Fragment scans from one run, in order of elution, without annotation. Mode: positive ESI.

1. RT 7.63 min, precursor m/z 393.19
mz,intensity
109.0648,10
121.0647,10
123.0803,19
145.1013,10
149.0961,9
157.1008,9
159.1167,17
171.1169,17
173.0959,14
175.1117,9
185.0964,18
185.1325,10
199.1116,9
209.1327,9
211.1121,17
213.1279,9
227.1431,10
241.1221,18
255.1383,25
269.1169,10
269.1536,26
273.1494,15
283.1673,15
287.1633,27
297.1479,19
301.1797,9
315.1581,17
319.1884,10
325.1428,10
329.1747,22
343.1543,26
347.1851,20
357.1689,19
361.1631,23
375.1805,35
393.1864,100

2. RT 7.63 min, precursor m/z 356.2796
mz,intensity
81.0701,9
84.0809,5
95.0857,2
107.0855,1
121.1012,1
123.1168,21
139.1117,1
140.1433,12
217.1435,3
275.1627,1
321.1700,1
356.2801,100

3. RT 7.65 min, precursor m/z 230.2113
mz,intensity
79.0544,5
81.0701,30
83.0493,4
83.0857,37
85.0648,7
85.1013,6
86.0601,4
93.0699,15
95.0856,43
97.0648,19
97.1012,47
99.0805,4
100.0758,7
101.0596,4
107.0856,23
109.1013,14
111.0805,17
111.1168,14
114.0914,9
115.0753,5
121.1012,42
123.1171,7
125.0961,18
128.1069,3
129.0911,5
135.1168,32
137.1324,4
139.1117,19
149.1326,4
153.1280,6
153.1636,4
177.1638,100
195.1743,57
212.2009,26
213.1850,8
230.2114,16

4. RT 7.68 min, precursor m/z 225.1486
mz,intensity
79.0545,16
81.0338,100
81.0700,17
83.0494,22
83.0857,54
91.0543,22
93.0701,16
95.0492,47
95.0857,13
105.0702,21
107.0491,11
107.0855,13
109.0649,9
109.1012,9
111.0806,21
119.0857,27
121.1012,20
123.0805,12
123.1171,8
125.0963,8
129.0699,12
131.0856,19
133.1014,17
147.0808,11
147.1170,23
149.0964,14
151.0753,12
151.1118,8
157.1016,28
165.0911,13
165.1277,9
175.1120,31
193.0860,8
193.1224,92
207.1380,10
225.1484,19

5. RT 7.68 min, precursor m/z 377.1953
mz,intensity
93.0701,5
109.0650,5
133.1012,10
135.0807,5
157.1011,5
159.1168,5
171.1174,5
173.0961,6
183.1165,5
185.1318,5
197.0966,5
197.1325,6
211.1118,5
211.1488,5
225.1274,9
239.1426,11
243.1375,4
253.1219,5
257.1155,4
257.1539,10
271.1331,11
271.1690,5
281.1539,9
285.1481,14
285.1817,6
299.1273,8
299.1635,12
313.1798,13
317.1381,5
317.1746,12
331.1915,5
341.1759,9
345.1703,15
359.1473,8
359.1848,22
377.1943,100

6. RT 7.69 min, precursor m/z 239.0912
mz,intensity
95.0491,4
105.0335,100
117.0546,46
149.0598,94

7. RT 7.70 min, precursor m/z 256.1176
mz,intensity
95.0494,2
105.0336,60
117.0547,60
149.0598,100
224.1641,3
239.0915,4

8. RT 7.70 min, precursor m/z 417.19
mz,intensity
85.0652,2
95.0492,2
95.0854,3
105.0700,2
107.0856,2
109.0645,2
109.1014,2
119.0854,2
123.0807,2
135.0810,2
151.0756,2
159.0810,3
165.0901,2
187.0762,2
197.0957,3
203.1068,2
209.1320,3
211.1470,2
213.1261,3
225.1641,2
279.1373,2
281.1531,2
293.1519,2
339.1594,3
341.1738,2
353.1739,2
353.2115,3
357.1715,2
371.1851,6
371.2257,2
381.2088,2
385.1628,6
399.1362,2
399.1768,2
399.2187,3
417.1885,100

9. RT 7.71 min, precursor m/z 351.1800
mz,intensity
81.0704,9
107.0854,21
109.0651,19
119.0857,28
121.0650,17
133.1014,9
143.0851,9
145.1009,17
157.1011,20
161.0965,9
171.1172,19
173.0959,18
185.0960,18
185.1333,16
189.1275,15
191.1062,14
199.1115,18
203.1440,9
213.1273,16
227.1077,9
227.1434,19
231.1009,15
231.1384,20
231.1869,9
241.1220,15
255.1383,19
259.1691,9
273.1482,26
287.1637,20
291.1587,10
305.1741,9
315.1581,17
319.1535,26
333.1694,35
333.2054,14
351.1779,100

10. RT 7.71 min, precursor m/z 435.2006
mz,intensity
95.0853,5
107.0856,6
109.0648,11
111.0801,5
119.0857,6
123.0804,6
135.0807,5
137.0590,5
145.1010,5
147.1164,6
157.1012,7
159.1170,7
163.0747,5
171.1169,7
173.0967,6
185.1325,5
187.1118,6
213.1285,5
217.1236,6
243.1382,5
255.1374,6
269.1170,6
283.1691,6
295.1674,5
297.1484,5
325.1427,5
329.1735,6
339.1583,11
343.1902,5
357.1710,13
371.1848,6
385.1664,6
389.1974,6
403.1744,13
417.1898,21
435.2002,100

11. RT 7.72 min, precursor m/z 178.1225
mz,intensity
88.0217,1
91.0543,11
119.0492,43
178.1227,100

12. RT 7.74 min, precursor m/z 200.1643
mz,intensity
79.0545,6
81.0701,100
83.0494,3
83.0857,7
85.0649,55
91.0543,9
93.0700,4
95.0856,97
97.0648,8
97.1013,3
99.0805,10
105.0700,14
107.0855,7
109.0649,2
119.0856,15
121.1013,14
123.0806,3
123.1168,17
127.0753,2
128.9508,9
135.1169,3
135.9454,2
137.1325,10
146.9615,4
147.1169,63
153.1272,2
158.9613,3
159.1574,3
165.1275,46
182.1539,2
183.1380,23
200.1644,10

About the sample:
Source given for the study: environmental samples
Acquired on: Q Exactive
Study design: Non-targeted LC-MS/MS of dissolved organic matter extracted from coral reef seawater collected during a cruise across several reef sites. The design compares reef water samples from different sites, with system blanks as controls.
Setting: coral reef
Extract: PPL solid phase extraction
Material: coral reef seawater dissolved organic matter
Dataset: Coral Reef DOM - HRAMP
Keywords: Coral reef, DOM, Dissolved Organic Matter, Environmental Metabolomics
